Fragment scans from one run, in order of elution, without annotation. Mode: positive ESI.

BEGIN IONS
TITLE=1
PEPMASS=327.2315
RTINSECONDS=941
126.9696 13
158.9644 10
202.8695 16
210.8866 22
212.8795 14
215.8897 24
217.8912 14
220.8689 11
233.9032 17
234.8984 13
238.8803 13
239.8848 12
240.8760 12
245.8798 15
261.8981 10
263.8921 16
325.2168 19
327.2325 100
END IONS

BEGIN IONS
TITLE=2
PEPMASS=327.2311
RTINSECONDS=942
115.9635 16
117.9601 14
119.9563 8
128.9625 11
185.8820 8
210.8850 14
215.8903 33
217.8903 13
220.8660 18
222.8676 10
233.9009 18
235.8996 10
238.8776 9
243.8843 19
258.8853 10
261.8972 21
325.2128 15
327.2304 100
END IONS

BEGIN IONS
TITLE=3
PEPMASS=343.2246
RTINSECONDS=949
127.1090 14
129.0593 9
177.0158 10
207.0034 9
209.9577 10
216.8159 9
219.0313 9
244.8777 11
252.8168 9
253.9052 10
258.1225 9
268.1271 9
288.1534 12
295.1667 11
299.1956 9
327.2446 13
341.2725 10
343.2237 100
END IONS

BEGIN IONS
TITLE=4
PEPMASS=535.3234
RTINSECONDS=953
58.0824 11
232.1055 11
275.1374 10
286.9682 12
301.2142 13
329.1131 10
337.8318 20
343.2238 10
351.1459 11
363.7995 10
421.2679 11
424.8024 17
427.7902 13
461.1885 12
505.6588 12
532.3781 10
532.5533 11
535.3240 100
END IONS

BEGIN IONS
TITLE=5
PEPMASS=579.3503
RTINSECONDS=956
90.9764 10
155.9341 10
175.0349 10
176.0591 8
183.0589 11
214.0874 13
243.0763 9
267.1672 10
303.2216 12
305.0970 10
327.2281 9
328.2364 9
343.2239 10
365.0473 12
373.2303 15
493.2998 9
577.3596 12
579.3500 100
END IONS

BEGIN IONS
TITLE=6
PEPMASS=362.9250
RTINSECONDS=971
90.9745 11
116.0539 6
147.0442 10
158.9635 100
182.0863 7
184.8919 6
200.8780 7
226.9501 21
227.0213 6
278.1386 12
279.1277 7
298.2505 6
306.1182 6
314.2116 9
322.1287 7
322.1537 6
323.1642 6
325.3547 7
END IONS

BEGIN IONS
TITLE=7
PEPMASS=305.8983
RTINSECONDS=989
111.8702 19
157.8958 20
172.8628 68
173.8700 27
174.8977 21
189.8764 21
190.8711 80
200.8688 30
202.8737 22
202.8960 21
208.8823 100
208.9196 18
217.8609 19
218.8644 19
226.8932 96
236.8784 20
246.8605 36
264.8715 29
END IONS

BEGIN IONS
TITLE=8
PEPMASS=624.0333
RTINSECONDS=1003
329.9561 3
331.9537 2
393.9695 5
413.9789 2
415.9685 3
455.9868 4
475.9921 4
477.9884 6
540.0054 17
558.0178 6
622.0295 100
624.0338 3
END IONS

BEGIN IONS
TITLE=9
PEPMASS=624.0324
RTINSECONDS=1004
331.9539 2
393.9698 4
413.9760 2
415.9696 3
455.9885 3
475.9951 3
477.9879 6
540.0052 13
558.0154 4
622.0285 100
622.1077 2
624.0334 3
END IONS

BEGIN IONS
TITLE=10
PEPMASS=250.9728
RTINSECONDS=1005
92.0582 7
97.9912 17
112.8947 7
113.9785 8
115.9594 100
116.9622 8
117.9964 11
133.9699 24
137.0064 8
146.9061 10
152.9448 7
155.9983 8
166.9617 7
171.8932 7
172.9893 7
181.8717 7
190.8776 7
225.0398 8
END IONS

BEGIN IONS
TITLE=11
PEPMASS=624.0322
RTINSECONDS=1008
331.9522 2
393.9677 4
413.9754 3
415.9711 2
455.9867 3
475.9915 2
477.9889 8
540.0050 11
558.0130 4
622.0287 100
624.0323 2
END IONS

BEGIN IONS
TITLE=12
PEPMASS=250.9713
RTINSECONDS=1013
97.9913 8
113.9654 13
115.9592 100
117.9577 12
117.9738 9
133.9695 19
143.9677 9
152.9521 8
164.0642 9
166.9153 8
167.0361 9
167.9321 8
184.9327 8
185.9283 11
189.9255 9
192.9426 9
193.9750 9
228.9027 9
END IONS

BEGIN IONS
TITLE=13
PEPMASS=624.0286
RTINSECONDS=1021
331.9498 3
393.9667 4
455.9842 3
475.9895 3
477.9835 5
540.0006 10
558.0103 4
622.0241 100
624.0275 2
END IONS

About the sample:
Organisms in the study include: Homo sapiens, Rattus norvegicus
Acquired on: maXis
Preparation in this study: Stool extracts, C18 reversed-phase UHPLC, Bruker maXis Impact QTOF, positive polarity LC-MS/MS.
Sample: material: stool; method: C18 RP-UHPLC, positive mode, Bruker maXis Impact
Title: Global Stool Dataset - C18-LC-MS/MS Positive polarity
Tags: Stool
